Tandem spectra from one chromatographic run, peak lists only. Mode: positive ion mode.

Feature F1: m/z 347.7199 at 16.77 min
Strong: m/z 110.071, 120.080, 132.101, 138.065, 176.112, 178.130, 223.154, 224.156, 251.151, 252.148, 344.168
Weak: m/z 115.085, 129.104, 242.150, 268.176, 277.167, 286.151, 302.158

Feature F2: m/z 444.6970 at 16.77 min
Strong: m/z 132.101, 136.076
Weak: m/z 127.051, 133.104, 137.077, 145.060, 173.128, 197.130, 202.081, 203.137, 214.157, 215.135, 229.155, 233.150, 243.134, 295.166, 404.153, 426.271

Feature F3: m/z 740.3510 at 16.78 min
Strong: m/z 279.133
Weak: m/z 119.089, 120.081, 151.053, 182.080, 187.108, 245.187, 261.132, 280.133, 359.109, 423.232, 447.208, 498.772, 510.261, 573.288, 574.279, 738.367, 740.358

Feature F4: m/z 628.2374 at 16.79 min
Strong: m/z 166.086, 185.164, 213.159, 214.161
Weak: m/z 120.081, 157.134, 166.062, 167.087, 186.168, 229.146, 245.179, 277.120, 294.142, 300.194, 301.101, 359.162, 428.248, 430.144

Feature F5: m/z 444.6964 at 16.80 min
Strong: m/z 120.080, 127.052, 132.102, 136.075, 145.058, 214.160, 221.090, 229.152, 243.135
Weak: m/z 137.079, 173.125, 187.104, 187.154, 199.182, 201.122, 203.140, 230.160, 278.140

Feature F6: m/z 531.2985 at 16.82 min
Strong: m/z 215.138
Weak: m/z 120.081, 136.076, 216.141, 276.039, 277.042, 351.186, 362.203, 399.222, 424.232

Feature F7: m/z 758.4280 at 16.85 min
Strong: m/z 187.108, 188.112, 288.154
Weak: m/z 289.158, 401.242, 665.372

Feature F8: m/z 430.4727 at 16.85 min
Strong: m/z 120.080, 129.101, 157.061, 166.085, 175.068, 185.165, 201.123, 203.065, 277.119
Weak: m/z 103.054, 121.085, 167.089, 173.131, 187.069, 229.152, 242.184, 245.184, 260.089

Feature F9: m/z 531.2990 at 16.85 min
Strong: m/z 215.139, 362.207
Weak: m/z 118.084, 120.082, 159.091, 173.131, 187.107, 215.104, 216.142, 217.117, 217.140, 247.127, 263.137, 295.172, 346.193, 350.690, 363.213, 401.194

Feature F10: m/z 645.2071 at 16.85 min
Strong: m/z 120.081, 166.087, 185.164, 213.157, 277.118, 294.147, 508.144
Weak: m/z 167.091, 276.134, 279.136, 387.183, 394.219, 507.134, 513.686, 564.141, 579.698, 596.207, 642.353

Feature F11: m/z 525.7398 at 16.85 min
Strong: m/z 129.102, 130.064, 132.100, 240.134, 260.198, 273.136, 274.142, 276.039, 301.130
Weak: m/z 104.055, 130.105, 155.088, 159.090, 166.086, 187.108, 261.092, 276.141, 389.235

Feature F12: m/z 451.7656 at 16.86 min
Strong: m/z 173.129
Weak: m/z 118.086, 174.131, 201.122, 254.161, 293.160, 351.700, 352.202, 401.229

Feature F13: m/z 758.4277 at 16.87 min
Strong: m/z 187.107, 288.156
Weak: m/z 188.111, 401.241

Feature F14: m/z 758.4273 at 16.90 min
Strong: m/z 187.108
Weak: m/z 188.108, 215.140, 270.154, 288.157, 289.159, 401.238, 665.369

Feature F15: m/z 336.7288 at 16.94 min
Strong: m/z 132.102, 157.110, 187.142, 197.101, 233.150, 299.217, 310.188, 326.230, 327.214
Weak: m/z 112.087, 120.082, 141.137, 169.108, 215.140, 282.195, 300.219, 311.201, 328.220

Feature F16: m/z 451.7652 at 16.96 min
Strong: m/z 173.128
Weak: m/z 118.087, 120.081, 174.132, 201.122, 202.079, 254.159, 302.167, 351.700, 401.230

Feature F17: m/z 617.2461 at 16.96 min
Strong: m/z 120.080, 166.085, 185.165, 213.160, 277.116, 294.146
Weak: m/z 118.087, 132.101, 167.091, 214.160, 229.153, 276.138, 295.150, 300.195, 430.194, 430.701, 483.296, 485.704

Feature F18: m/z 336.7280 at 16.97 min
Strong: m/z 132.101, 155.082, 197.104, 214.132, 233.149, 282.188, 299.217, 300.222, 326.234, 327.212, 328.219
Weak: m/z 110.071, 150.112, 152.108, 157.110, 169.108, 188.071, 248.180

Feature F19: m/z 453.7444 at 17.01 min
Strong: m/z 120.081, 173.128, 201.123, 202.081, 229.153, 230.077, 281.117, 401.229, 417.247, 435.333, 451.226
Weak: m/z 132.102, 143.047, 161.095, 174.131, 184.073, 189.070, 203.128

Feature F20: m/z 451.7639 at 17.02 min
Strong: m/z 118.084, 120.079, 173.128, 213.048, 230.076, 288.205, 435.332
Weak: m/z 200.137, 202.082, 212.071, 233.163, 263.140, 269.119, 286.144, 298.145, 351.705, 401.231, 417.247

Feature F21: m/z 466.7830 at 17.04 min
Strong: m/z 201.123, 202.133, 215.138, 229.117, 353.185, 428.292, 453.346
Weak: m/z 120.081, 129.103, 136.074, 145.095, 169.096, 227.177, 230.120, 242.184, 249.159, 283.189, 429.288

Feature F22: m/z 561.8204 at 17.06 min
Strong: m/z 166.087, 214.115, 217.118, 514.284
Weak: m/z 120.080, 132.104, 133.086, 182.080, 185.090, 186.125, 201.125, 215.136, 218.120, 237.124, 243.137, 300.159, 304.148, 396.223

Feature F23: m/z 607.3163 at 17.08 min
Strong: m/z 120.080, 129.103, 136.075, 157.133, 158.136, 177.101, 185.129, 201.087, 205.097, 219.097, 242.149, 249.124, 277.121, 348.148, 361.224, 405.180, 518.267
Weak: m/z 183.154

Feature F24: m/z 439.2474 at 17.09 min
Strong: m/z 120.080, 121.083, 136.075, 147.112, 201.122, 228.131, 229.155
Weak: m/z 110.073, 129.102, 130.089, 132.097, 141.103, 182.084, 224.104, 243.114, 260.195, 267.107, 407.271

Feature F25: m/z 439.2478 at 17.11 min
Strong: m/z 201.122, 229.155
Weak: m/z 101.073, 110.070, 120.079, 129.059, 129.102, 130.087, 136.076, 147.111, 156.104, 165.053, 182.079, 184.095, 202.126, 229.116, 262.118, 279.175

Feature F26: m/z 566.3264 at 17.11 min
Strong: m/z 129.101, 136.075, 173.129, 182.081, 183.113, 193.094, 201.124, 239.102, 253.117, 254.122, 277.153, 296.197, 297.199, 314.207
Weak: m/z 91.053, 137.081, 249.154, 441.315

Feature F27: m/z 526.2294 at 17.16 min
Strong: m/z 136.074, 165.056, 182.081
Weak: m/z 116.068, 120.080, 123.044, 129.102, 132.104, 147.075, 183.085, 201.122, 273.160, 276.039, 278.108, 365.149, 382.167, 422.166, 431.150

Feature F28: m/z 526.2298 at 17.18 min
Strong: m/z 120.080, 136.075, 165.056, 182.081, 294.144
Weak: m/z 137.080, 147.078, 166.058, 171.109, 173.055, 202.084, 235.105, 276.044, 284.197, 295.167, 336.115, 422.183, 423.177

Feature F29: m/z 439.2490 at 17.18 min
Strong: m/z 201.124, 215.139
Weak: m/z 120.080, 129.106, 130.086, 136.076, 141.101, 147.114, 156.103, 182.084, 183.115, 202.125, 229.122, 229.156, 242.190, 243.107, 260.197, 390.180

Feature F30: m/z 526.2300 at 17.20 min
Strong: m/z 132.101, 136.075, 137.079, 165.054, 182.080
Weak: m/z 116.070, 120.080, 129.105, 145.061, 166.083, 183.083, 229.118, 229.154, 242.150, 250.118, 276.040, 294.145, 295.163

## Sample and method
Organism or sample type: Homo sapiens
Mass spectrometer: maXis
Clinical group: cystic fibrosis
Method: maXis instrument, HPLC
Material: sputum
Dataset: CF sputum HPLC CF v non-CF maxis
MassIVE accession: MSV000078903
